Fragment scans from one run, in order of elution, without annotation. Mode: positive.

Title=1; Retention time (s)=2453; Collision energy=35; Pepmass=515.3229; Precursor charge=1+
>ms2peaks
(424.847,8)
(469.108,100)
(486.460,6)
(497.109,10)
(499.066,4)
(499.993,8)
(501.033,33)

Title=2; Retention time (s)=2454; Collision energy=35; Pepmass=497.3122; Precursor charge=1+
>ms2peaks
(261.206,24)
(303.304,10)
(327.201,10)
(335.274,100)
(351.357,17)
(369.307,20)
(387.252,11)
(443.330,32)
(461.335,22)
(479.405,30)

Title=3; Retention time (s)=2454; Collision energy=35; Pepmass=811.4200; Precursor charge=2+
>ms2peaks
(666.093,13)
(679.804,28)
(680.507,29)
(722.713,12)
(736.601,100)
(737.519,19)
(788.127,18)
(793.259,9)
(1164.584,14)
(1165.576,12)

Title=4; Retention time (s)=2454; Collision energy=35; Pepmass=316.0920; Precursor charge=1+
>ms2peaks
(242.305,36)
(245.213,9)
(255.140,8)
(259.081,11)
(260.953,47)
(268.265,18)
(270.138,9)
(279.127,12)
(280.332,100)
(287.243,18)

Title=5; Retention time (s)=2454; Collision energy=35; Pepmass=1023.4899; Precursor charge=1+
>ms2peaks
(475.802,30)
(677.907,32)
(681.476,35)
(759.234,47)
(778.642,46)
(871.047,75)
(890.233,84)
(891.047,100)
(925.317,66)
(981.686,67)

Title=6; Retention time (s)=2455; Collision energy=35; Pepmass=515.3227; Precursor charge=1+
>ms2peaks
(293.020,5)
(424.958,22)
(425.870,4)
(469.047,100)
(486.756,4)
(496.552,4)
(497.227,14)
(499.249,11)
(499.967,16)
(500.978,81)

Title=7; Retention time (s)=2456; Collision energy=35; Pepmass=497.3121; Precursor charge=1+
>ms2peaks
(243.228,10)
(261.260,18)
(303.305,10)
(335.260,100)
(351.307,19)
(369.324,19)
(387.305,10)
(443.332,27)
(461.317,20)
(479.189,29)

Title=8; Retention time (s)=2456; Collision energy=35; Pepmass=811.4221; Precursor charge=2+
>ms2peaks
(666.115,12)
(680.053,47)
(680.960,16)
(722.613,15)
(736.629,100)
(737.425,22)
(788.173,22)
(1164.534,16)
(1165.513,13)
(1221.528,9)

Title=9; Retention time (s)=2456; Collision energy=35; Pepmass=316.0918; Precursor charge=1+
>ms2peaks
(242.280,29)
(253.941,4)
(260.958,22)
(273.318,14)
(276.927,4)
(283.221,5)
(288.351,9)
(298.317,100)
(307.109,5)
(308.126,6)

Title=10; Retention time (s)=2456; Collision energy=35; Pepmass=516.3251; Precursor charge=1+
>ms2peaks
(295.028,4)
(425.936,6)
(470.117,8)
(498.231,4)
(501.015,100)
(502.120,7)

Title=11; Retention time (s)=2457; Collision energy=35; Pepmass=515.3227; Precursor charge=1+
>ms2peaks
(293.101,3)
(353.310,4)
(424.906,16)
(425.881,8)
(469.141,41)
(497.175,17)
(499.127,11)
(500.212,22)
(501.077,100)

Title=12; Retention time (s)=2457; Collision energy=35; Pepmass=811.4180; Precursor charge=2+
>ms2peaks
(666.509,8)
(680.083,41)
(681.009,8)
(722.678,12)
(736.610,100)
(737.572,13)
(787.822,10)
(788.651,10)
(1164.498,17)
(1165.587,12)

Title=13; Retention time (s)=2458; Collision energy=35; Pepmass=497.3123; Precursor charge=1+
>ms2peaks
(184.090,8)
(303.308,9)
(333.348,13)
(335.271,100)
(351.330,16)
(369.144,21)
(387.405,8)
(443.273,30)
(461.220,21)
(479.337,28)

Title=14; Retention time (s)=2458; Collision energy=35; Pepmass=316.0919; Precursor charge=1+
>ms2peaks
(242.252,25)
(250.285,20)
(260.835,42)
(267.325,9)
(272.894,15)
(279.050,8)
(280.098,24)
(288.052,16)
(288.685,7)
(298.301,100)

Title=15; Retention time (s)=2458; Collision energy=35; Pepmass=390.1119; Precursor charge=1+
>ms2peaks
(164.126,48)
(277.345,29)
(308.001,98)
(322.702,18)
(333.988,25)
(361.882,19)
(372.434,100)
(374.839,27)
(380.863,26)
(381.880,26)

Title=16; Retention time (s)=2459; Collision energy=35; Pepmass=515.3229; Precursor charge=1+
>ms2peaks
(261.170,4)
(293.144,3)
(423.776,4)
(424.879,21)
(425.910,7)
(469.077,29)
(497.268,13)
(499.055,9)
(500.040,29)
(501.137,100)

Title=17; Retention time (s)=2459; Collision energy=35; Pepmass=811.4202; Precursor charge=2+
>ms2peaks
(666.526,15)
(680.097,75)
(680.980,18)
(722.631,19)
(736.314,88)
(737.027,100)
(788.165,32)
(793.540,16)
(1164.559,24)
(1165.500,18)

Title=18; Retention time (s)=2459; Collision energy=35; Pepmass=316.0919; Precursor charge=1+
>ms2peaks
(229.846,7)
(260.737,27)
(270.954,6)
(273.060,26)
(280.320,23)
(286.139,9)
(288.172,17)
(289.145,7)
(298.341,100)
(308.829,13)

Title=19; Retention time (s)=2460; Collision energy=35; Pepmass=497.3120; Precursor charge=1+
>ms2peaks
(184.175,10)
(243.202,12)
(261.285,19)
(327.398,9)
(335.214,100)
(351.286,16)
(369.311,16)
(443.342,29)
(461.256,23)
(479.252,37)

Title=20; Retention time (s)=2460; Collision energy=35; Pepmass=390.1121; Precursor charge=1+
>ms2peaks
(164.063,22)
(165.080,60)
(277.084,29)
(308.112,100)
(341.150,18)
(344.849,18)
(371.370,36)
(372.326,66)
(374.911,49)
(376.083,33)

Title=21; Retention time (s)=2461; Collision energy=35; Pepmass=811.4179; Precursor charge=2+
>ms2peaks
(666.537,9)
(680.116,46)
(680.985,11)
(722.620,13)
(736.604,100)
(737.483,20)
(787.821,10)
(788.515,15)
(1164.572,17)
(1165.516,10)

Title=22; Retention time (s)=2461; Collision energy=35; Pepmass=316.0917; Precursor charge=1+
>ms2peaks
(212.206,20)
(242.263,33)
(254.938,12)
(258.712,10)
(261.030,90)
(280.231,35)
(288.121,26)
(298.318,100)
(306.711,15)
(308.689,18)

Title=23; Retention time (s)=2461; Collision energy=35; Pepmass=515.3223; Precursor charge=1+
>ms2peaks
(424.904,15)
(425.880,7)
(469.083,11)
(497.175,7)
(499.964,14)
(501.028,100)

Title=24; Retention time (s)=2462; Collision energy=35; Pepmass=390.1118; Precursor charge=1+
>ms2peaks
(164.116,17)
(308.043,100)
(321.974,27)
(333.291,20)
(344.168,20)
(362.377,19)
(371.417,27)
(372.392,44)
(374.984,35)
(375.924,27)

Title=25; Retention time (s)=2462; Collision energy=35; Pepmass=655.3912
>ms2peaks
(413.196,25)
(414.426,23)
(415.103,87)
(416.882,42)
(489.207,33)
(498.079,31)
(569.191,44)
(622.996,100)
(636.731,38)
(637.382,99)

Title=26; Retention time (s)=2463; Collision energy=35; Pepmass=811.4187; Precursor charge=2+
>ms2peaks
(666.047,14)
(679.750,29)
(680.563,35)
(723.083,8)
(736.560,100)
(737.517,19)
(788.129,18)
(793.214,8)
(1164.578,18)
(1165.584,9)

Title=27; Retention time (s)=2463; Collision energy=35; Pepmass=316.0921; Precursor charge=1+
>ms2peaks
(250.260,29)
(255.087,22)
(259.208,21)
(260.979,72)
(272.112,28)
(273.019,69)
(275.000,50)
(287.890,50)
(294.973,29)
(297.343,100)

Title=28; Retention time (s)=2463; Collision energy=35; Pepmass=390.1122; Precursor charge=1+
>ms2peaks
(164.124,22)
(165.157,22)
(306.825,18)
(307.962,100)
(327.366,17)
(348.752,21)
(371.352,18)
(372.259,92)
(375.107,52)
(376.035,33)

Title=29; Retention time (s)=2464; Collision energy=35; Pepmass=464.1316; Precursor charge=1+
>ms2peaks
(195.122,94)
(207.232,48)
(208.924,100)
(267.123,48)
(324.336,52)
(418.147,53)
(427.993,58)
(445.383,98)
(446.190,53)
(454.698,48)

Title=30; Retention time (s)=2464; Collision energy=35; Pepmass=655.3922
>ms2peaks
(413.136,31)
(415.113,57)
(417.074,48)
(488.960,31)
(561.925,21)
(569.176,27)
(599.463,26)
(623.171,100)
(637.264,97)
(638.894,30)

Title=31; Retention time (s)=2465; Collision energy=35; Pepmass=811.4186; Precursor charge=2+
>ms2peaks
(666.056,17)
(679.835,38)
(680.580,47)
(722.634,15)
(736.282,77)
(737.071,100)
(788.103,26)
(1065.495,11)
(1164.526,23)
(1165.528,13)

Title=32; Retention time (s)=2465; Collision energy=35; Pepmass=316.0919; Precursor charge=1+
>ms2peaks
(212.110,22)
(261.100,70)
(270.206,30)
(273.058,40)
(274.855,37)
(279.216,40)
(280.352,39)
(288.136,37)
(297.323,87)
(298.148,100)

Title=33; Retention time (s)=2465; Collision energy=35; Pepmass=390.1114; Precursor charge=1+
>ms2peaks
(165.174,30)
(209.219,27)
(261.919,31)
(307.357,27)
(307.981,100)
(322.111,55)
(371.290,77)
(372.312,78)
(374.349,49)
(382.393,43)

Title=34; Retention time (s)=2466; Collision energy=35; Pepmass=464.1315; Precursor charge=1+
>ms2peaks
(195.067,50)
(209.051,37)
(267.093,100)
(324.144,46)
(324.777,31)
(418.126,43)
(428.134,30)
(440.842,34)
(445.447,38)
(446.343,33)

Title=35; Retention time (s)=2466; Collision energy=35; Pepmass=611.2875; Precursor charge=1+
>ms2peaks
(195.114,13)
(369.219,10)
(397.192,42)
(398.218,100)
(399.260,13)
(437.167,12)
(448.175,41)
(449.199,98)
(450.276,17)
(578.273,35)

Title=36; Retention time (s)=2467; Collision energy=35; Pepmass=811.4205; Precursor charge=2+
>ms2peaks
(666.117,13)
(680.101,50)
(680.978,10)
(722.597,14)
(736.560,100)
(737.489,22)
(788.172,21)
(793.562,8)
(1164.522,17)
(1165.516,12)

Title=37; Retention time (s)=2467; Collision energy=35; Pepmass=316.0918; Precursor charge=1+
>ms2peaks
(212.187,17)
(242.037,16)
(260.952,75)
(273.143,36)
(280.237,21)
(288.200,15)
(297.228,32)
(298.272,100)
(306.682,16)
(307.821,23)

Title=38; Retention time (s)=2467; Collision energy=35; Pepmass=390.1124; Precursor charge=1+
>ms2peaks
(307.970,100)
(321.975,31)
(345.663,24)
(349.159,37)
(361.206,25)
(372.365,72)
(374.301,51)
(375.169,44)
(380.688,28)
(382.376,25)

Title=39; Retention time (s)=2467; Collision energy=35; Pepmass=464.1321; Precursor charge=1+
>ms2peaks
(195.050,36)
(208.193,14)
(209.083,17)
(210.982,16)
(267.069,100)
(268.085,32)
(324.130,58)
(324.901,38)
(335.183,16)
(445.491,42)

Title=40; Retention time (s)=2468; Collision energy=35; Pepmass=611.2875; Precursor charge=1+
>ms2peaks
(195.091,15)
(366.303,10)
(397.260,46)
(398.248,94)
(399.210,20)
(437.184,12)
(448.212,42)
(449.217,100)
(450.266,17)
(578.192,33)

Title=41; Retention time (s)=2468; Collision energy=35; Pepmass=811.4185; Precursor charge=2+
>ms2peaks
(666.049,12)
(679.790,27)
(680.549,27)
(722.605,12)
(736.610,100)
(737.583,19)
(788.156,22)
(1065.533,8)
(1164.548,16)
(1165.524,8)

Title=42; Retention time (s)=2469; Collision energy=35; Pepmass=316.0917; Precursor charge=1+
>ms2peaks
(212.219,19)
(260.957,48)
(273.223,34)
(279.135,18)
(280.262,44)
(283.276,12)
(297.279,34)
(298.189,100)
(307.168,11)
(308.079,16)

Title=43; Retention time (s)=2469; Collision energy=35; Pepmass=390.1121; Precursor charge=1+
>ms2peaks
(136.894,15)
(164.134,20)
(308.041,100)
(321.846,16)
(340.091,15)
(347.241,11)
(353.215,18)
(361.435,33)
(371.398,52)
(374.931,25)

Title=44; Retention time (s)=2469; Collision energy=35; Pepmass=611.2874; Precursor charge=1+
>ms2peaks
(195.191,16)
(366.196,13)
(397.267,48)
(398.229,95)
(399.314,19)
(437.167,15)
(448.257,44)
(449.244,100)
(450.303,19)
(578.252,35)

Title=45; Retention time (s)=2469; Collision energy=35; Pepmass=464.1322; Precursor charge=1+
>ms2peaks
(195.091,35)
(208.097,11)
(209.142,22)
(267.081,100)
(268.189,28)
(324.095,49)
(324.914,85)
(445.153,25)
(446.253,18)
(448.911,17)

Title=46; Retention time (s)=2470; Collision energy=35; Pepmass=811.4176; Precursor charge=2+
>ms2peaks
(666.065,12)
(680.089,50)
(680.992,10)
(722.662,13)
(736.577,100)
(737.517,20)
(787.841,11)
(788.604,10)
(1164.522,17)
(1165.535,10)

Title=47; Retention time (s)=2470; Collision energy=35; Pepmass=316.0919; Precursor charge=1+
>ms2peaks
(261.086,42)
(273.095,48)
(279.012,28)
(280.207,39)
(288.181,18)
(297.364,52)
(298.331,100)
(300.245,23)
(301.208,21)
(308.064,14)

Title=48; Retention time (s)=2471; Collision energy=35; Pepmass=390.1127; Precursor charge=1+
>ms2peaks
(164.135,16)
(165.085,26)
(308.031,100)
(319.224,17)
(349.257,15)
(363.154,15)
(371.311,20)
(372.285,30)
(374.952,28)
(385.142,19)

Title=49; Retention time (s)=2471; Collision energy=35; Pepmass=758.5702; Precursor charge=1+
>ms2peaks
(427.010,17)
(429.031,19)
(441.952,31)
(443.057,15)
(444.049,37)
(516.108,47)
(517.245,49)
(518.131,100)
(739.985,46)
(740.618,12)

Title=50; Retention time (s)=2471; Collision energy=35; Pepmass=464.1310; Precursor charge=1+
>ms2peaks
(193.120,17)
(195.020,30)
(209.101,34)
(267.127,100)
(268.162,54)
(335.336,14)
(382.452,34)
(445.203,32)
(446.192,48)
(448.835,36)

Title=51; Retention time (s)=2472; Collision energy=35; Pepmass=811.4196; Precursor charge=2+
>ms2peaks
(680.091,48)
(723.068,8)
(736.592,100)
(737.478,19)
(787.844,10)
(788.563,14)
(793.156,8)
(1065.530,8)
(1164.513,15)
(1165.539,11)

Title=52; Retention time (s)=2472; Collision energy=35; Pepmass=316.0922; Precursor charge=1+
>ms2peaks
(261.028,56)
(271.106,11)
(274.925,40)
(280.231,15)
(287.321,14)
(288.255,50)
(297.352,100)
(298.179,75)
(300.889,40)
(307.144,11)

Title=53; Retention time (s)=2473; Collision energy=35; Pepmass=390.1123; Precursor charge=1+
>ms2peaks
(164.184,32)
(165.181,45)
(178.060,33)
(307.979,91)
(346.329,27)
(354.312,17)
(358.278,20)
(371.221,51)
(372.368,100)
(375.110,20)

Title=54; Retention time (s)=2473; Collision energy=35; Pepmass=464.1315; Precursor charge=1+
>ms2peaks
(195.165,10)
(209.088,17)
(267.219,100)
(268.233,16)
(324.325,100)
(335.269,9)
(382.675,10)
(408.216,9)
(417.386,8)
(446.467,14)

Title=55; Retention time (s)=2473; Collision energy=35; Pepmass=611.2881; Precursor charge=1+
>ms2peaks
(195.100,14)
(397.225,39)
(398.220,91)
(399.192,19)
(437.209,14)
(448.208,41)
(449.192,100)
(450.197,26)
(578.251,30)
(579.362,12)

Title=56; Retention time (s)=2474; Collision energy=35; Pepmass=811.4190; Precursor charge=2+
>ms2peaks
(666.559,8)
(680.151,48)
(681.121,8)
(722.693,12)
(736.596,100)
(737.482,20)
(787.884,10)
(788.645,11)
(1164.505,14)
(1165.569,11)

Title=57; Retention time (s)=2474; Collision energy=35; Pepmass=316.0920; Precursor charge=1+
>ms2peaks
(242.302,22)
(261.093,100)
(269.873,24)
(273.258,37)
(274.932,22)
(280.254,73)
(288.118,21)
(291.960,22)
(298.363,94)
(308.160,34)

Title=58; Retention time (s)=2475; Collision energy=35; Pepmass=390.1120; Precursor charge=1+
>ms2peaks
(165.169,23)
(228.122,84)
(277.183,16)
(307.926,100)
(322.051,19)
(344.248,15)
(371.389,57)
(372.343,44)
(375.923,17)
(381.719,13)

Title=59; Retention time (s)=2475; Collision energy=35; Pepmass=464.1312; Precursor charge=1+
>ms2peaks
(195.143,31)
(209.010,18)
(267.201,100)
(268.247,15)
(324.300,88)
(440.928,14)
(443.359,11)
(445.285,41)
(446.325,28)
(447.924,12)

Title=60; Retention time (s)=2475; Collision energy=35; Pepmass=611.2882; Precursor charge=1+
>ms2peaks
(195.085,12)
(366.183,11)
(397.231,42)
(398.211,100)
(399.180,17)
(437.170,12)
(448.172,39)
(449.188,97)
(450.202,19)
(578.246,32)

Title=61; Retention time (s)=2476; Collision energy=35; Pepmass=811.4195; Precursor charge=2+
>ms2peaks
(680.085,48)
(680.993,9)
(722.377,7)
(723.093,11)
(736.573,100)
(737.573,17)
(788.056,15)
(793.131,7)
(1164.535,16)
(1165.566,10)

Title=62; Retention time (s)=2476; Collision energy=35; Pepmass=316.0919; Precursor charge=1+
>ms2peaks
(261.025,100)
(273.039,38)
(274.957,20)
(279.155,25)
(280.314,57)
(288.279,12)
(289.023,11)
(297.304,58)
(298.218,41)
(302.138,28)

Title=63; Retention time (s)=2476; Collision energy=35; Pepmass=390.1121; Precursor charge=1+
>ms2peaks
(165.116,20)
(228.126,100)
(308.080,55)
(322.024,16)
(343.815,12)
(346.085,36)
(362.138,15)
(363.249,13)
(372.302,16)
(380.905,16)

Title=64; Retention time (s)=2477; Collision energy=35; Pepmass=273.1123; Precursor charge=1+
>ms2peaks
(151.142,4)
(165.041,100)

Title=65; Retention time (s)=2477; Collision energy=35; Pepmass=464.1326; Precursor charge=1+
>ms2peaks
(195.026,40)
(207.960,15)
(208.913,25)
(267.166,100)
(324.403,66)
(376.280,17)
(417.911,23)
(433.168,16)
(445.377,59)
(446.333,20)

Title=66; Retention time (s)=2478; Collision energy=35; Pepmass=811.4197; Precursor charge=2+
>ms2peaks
(666.010,13)
(679.841,27)
(680.588,32)
(722.610,10)
(736.576,100)
(737.489,18)
(788.157,17)
(1164.535,17)
(1165.554,9)
(1221.528,7)

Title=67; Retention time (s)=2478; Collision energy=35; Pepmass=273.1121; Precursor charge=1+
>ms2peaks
(151.121,5)
(165.083,100)

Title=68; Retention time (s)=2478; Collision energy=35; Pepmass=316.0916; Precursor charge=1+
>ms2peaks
(139.082,22)
(245.011,22)
(251.133,43)
(261.070,94)
(273.300,19)
(280.335,96)
(282.312,34)
(288.145,50)
(299.360,30)
(307.756,100)

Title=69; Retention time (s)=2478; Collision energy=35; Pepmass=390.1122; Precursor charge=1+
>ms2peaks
(165.155,25)
(228.188,100)
(297.229,12)
(308.014,63)
(343.973,37)
(345.924,82)
(347.243,13)
(371.416,32)
(372.396,21)
(381.093,11)

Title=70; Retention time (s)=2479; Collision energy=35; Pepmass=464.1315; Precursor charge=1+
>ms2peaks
(195.031,93)
(207.260,40)
(208.837,71)
(221.234,58)
(267.159,100)
(324.166,56)
(382.781,58)
(445.189,70)
(446.207,34)
(447.172,33)

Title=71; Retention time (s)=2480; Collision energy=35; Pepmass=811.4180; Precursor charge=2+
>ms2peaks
(666.087,13)
(680.091,49)
(681.061,9)
(736.589,100)
(737.481,20)
(787.962,11)
(788.641,12)
(1065.532,9)
(1164.524,18)
(1165.516,11)

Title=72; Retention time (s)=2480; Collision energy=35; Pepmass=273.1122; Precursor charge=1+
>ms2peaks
(151.140,3)
(165.053,100)

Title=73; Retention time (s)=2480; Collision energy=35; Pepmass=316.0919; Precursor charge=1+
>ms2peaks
(151.162,18)
(261.059,79)
(262.130,48)
(272.232,32)
(272.996,51)
(288.097,37)
(298.339,66)
(301.324,26)
(306.323,21)
(307.273,100)

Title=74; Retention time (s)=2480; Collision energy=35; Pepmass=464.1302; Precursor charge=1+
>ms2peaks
(193.143,38)
(194.132,42)
(195.091,87)
(209.099,76)
(267.103,54)
(324.293,67)
(417.977,56)
(445.302,100)
(446.180,52)
(454.965,66)

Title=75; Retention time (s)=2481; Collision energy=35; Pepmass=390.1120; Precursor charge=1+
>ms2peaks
(164.052,9)
(165.103,26)
(228.175,100)
(308.028,22)
(343.779,11)
(346.042,33)
(371.251,18)
(372.267,18)
(375.184,10)
(380.341,10)

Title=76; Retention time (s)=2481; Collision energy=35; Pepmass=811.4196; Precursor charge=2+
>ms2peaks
(666.063,18)
(680.124,81)
(680.996,16)
(722.586,19)
(736.406,100)
(737.047,92)
(788.152,28)
(1065.623,14)
(1164.539,25)
(1165.503,15)

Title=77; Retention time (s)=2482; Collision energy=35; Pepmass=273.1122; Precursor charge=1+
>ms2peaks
(151.144,5)
(165.064,100)

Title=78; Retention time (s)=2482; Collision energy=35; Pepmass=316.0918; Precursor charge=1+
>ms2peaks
(199.215,12)
(222.044,7)
(231.248,8)
(260.306,11)
(260.990,36)
(272.302,14)
(273.197,9)
(280.245,32)
(297.371,42)
(298.347,100)

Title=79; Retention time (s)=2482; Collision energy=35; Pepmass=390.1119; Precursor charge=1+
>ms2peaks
(164.179,22)
(228.183,100)
(307.982,77)
(330.196,15)
(344.049,15)
(346.202,55)
(371.457,55)
(372.278,24)
(375.019,15)
(375.910,22)

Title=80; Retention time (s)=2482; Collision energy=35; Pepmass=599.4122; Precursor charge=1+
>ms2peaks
(203.172,17)
(221.149,100)
(247.218,10)
(299.150,15)
(365.250,8)
(391.334,32)
(419.355,11)
(427.315,24)
(507.346,39)
(581.404,32)

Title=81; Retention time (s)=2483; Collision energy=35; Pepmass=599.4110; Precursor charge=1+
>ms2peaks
(203.249,12)
(221.104,100)
(247.198,9)
(299.166,15)
(391.364,32)
(419.252,9)
(427.287,22)
(507.351,34)
(563.487,8)
(581.337,38)

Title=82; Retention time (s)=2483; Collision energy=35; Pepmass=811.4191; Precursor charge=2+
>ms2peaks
(666.077,21)
(679.759,45)
(680.378,32)
(681.009,15)
(722.684,22)
(736.294,92)
(737.040,100)
(788.154,29)
(1164.552,28)
(1165.588,16)

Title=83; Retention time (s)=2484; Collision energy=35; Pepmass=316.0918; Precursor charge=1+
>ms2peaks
(177.139,14)
(242.277,24)
(260.881,56)
(279.162,14)
(289.318,20)
(293.153,15)
(297.344,100)
(298.269,47)
(306.301,22)
(309.128,22)

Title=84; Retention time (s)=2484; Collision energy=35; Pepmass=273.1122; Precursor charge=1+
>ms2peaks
(151.178,5)
(165.153,100)
(255.122,7)

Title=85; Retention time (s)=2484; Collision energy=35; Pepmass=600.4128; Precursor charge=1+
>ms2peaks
(203.183,14)
(221.100,100)
(222.226,13)
(365.243,11)
(391.302,33)
(427.245,19)
(507.268,32)
(508.248,15)
(581.374,31)
(582.395,14)

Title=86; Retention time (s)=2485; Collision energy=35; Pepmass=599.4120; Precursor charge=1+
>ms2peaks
(203.191,13)
(221.130,100)
(247.231,10)
(299.240,18)
(365.362,8)
(391.305,33)
(419.359,10)
(427.323,23)
(507.364,32)
(581.386,36)

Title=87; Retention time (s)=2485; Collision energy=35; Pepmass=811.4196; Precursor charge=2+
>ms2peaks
(680.080,45)
(680.972,11)
(722.688,14)
(736.586,100)
(737.571,19)
(787.788,10)
(788.466,8)
(793.550,8)
(1164.531,19)
(1165.547,11)

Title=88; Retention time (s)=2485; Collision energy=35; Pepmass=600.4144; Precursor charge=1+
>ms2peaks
(203.170,11)
(221.137,100)
(222.221,12)
(299.231,14)
(391.249,38)
(419.289,12)
(427.253,18)
(507.308,33)
(581.332,31)
(582.372,12)

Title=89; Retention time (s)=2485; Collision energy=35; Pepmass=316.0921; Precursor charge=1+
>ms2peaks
(249.908,7)
(250.840,7)
(252.761,5)
(260.868,32)
(273.027,9)
(283.967,7)
(295.702,5)
(298.273,100)
(302.153,9)
(304.034,12)

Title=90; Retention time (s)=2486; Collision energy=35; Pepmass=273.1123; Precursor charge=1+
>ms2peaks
(151.132,4)
(159.028,6)
(161.093,4)
(165.070,100)
(189.215,5)
(199.133,4)
(227.075,4)
(243.092,7)
(255.104,25)
(264.079,6)

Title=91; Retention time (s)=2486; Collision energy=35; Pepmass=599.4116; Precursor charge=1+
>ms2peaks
(221.134,100)
(247.130,12)
(299.293,11)
(365.290,9)
(391.284,35)
(419.345,13)
(427.235,26)
(453.383,7)
(507.283,33)
(581.347,28)

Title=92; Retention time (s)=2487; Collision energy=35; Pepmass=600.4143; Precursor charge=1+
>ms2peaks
(203.148,12)
(221.142,100)
(222.210,13)
(247.243,14)
(299.225,12)
(391.240,38)
(419.292,16)
(427.334,17)
(507.295,36)
(581.434,40)

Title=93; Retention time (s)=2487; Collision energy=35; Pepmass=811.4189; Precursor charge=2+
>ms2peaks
(666.071,21)
(679.762,39)
(680.567,50)
(722.649,18)
(736.307,93)
(737.143,100)
(788.092,30)
(1065.510,11)
(1164.553,22)
(1165.588,16)

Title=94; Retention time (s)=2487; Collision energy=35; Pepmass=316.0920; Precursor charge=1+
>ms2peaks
(250.254,18)
(255.229,16)
(261.045,92)
(273.022,30)
(274.076,32)
(279.256,38)
(280.230,52)
(288.238,24)
(298.323,100)
(301.336,31)

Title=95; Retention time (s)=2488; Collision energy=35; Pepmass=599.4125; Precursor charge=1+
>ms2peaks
(203.221,11)
(221.161,100)
(247.171,12)
(299.271,16)
(391.362,27)
(419.169,9)
(427.307,26)
(507.285,33)
(563.401,9)
(581.348,32)

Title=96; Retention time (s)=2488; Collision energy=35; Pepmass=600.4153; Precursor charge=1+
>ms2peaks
(203.197,13)
(221.138,100)
(222.218,15)
(299.211,15)
(391.262,34)
(419.326,17)
(427.351,18)
(507.276,32)
(581.376,35)
(582.479,16)

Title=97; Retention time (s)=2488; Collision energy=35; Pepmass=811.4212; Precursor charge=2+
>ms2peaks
(666.080,19)
(679.908,53)
(680.527,37)
(722.634,21)
(736.360,100)
(737.045,87)
(788.159,29)
(793.674,13)
(1164.565,29)
(1165.561,16)

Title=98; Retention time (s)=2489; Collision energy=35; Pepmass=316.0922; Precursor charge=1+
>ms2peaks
(107.017,6)
(242.284,12)
(261.060,29)
(262.315,6)
(273.223,13)
(280.346,28)
(287.007,14)
(296.165,6)
(298.356,100)
(301.301,8)

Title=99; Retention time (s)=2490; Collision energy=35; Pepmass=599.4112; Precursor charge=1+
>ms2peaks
(203.179,12)
(221.213,100)
(247.190,12)
(299.261,15)
(365.314,11)
(391.176,37)
(427.394,28)
(507.316,34)
(563.337,11)
(581.423,27)

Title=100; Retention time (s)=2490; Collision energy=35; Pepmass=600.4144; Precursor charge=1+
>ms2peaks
(203.121,15)
(221.175,100)
(222.259,12)
(299.148,12)
(391.226,36)
(419.299,11)
(427.241,16)
(507.290,35)
(581.356,39)
(582.484,12)

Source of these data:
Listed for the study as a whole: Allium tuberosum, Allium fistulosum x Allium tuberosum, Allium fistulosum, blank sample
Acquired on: LTQ-FT (Thermo Fisher Scientific)
Sample: organism: Allium fistulosum x Allium tuberosum; tissue: leaf; cultivar: Nakamidori
Data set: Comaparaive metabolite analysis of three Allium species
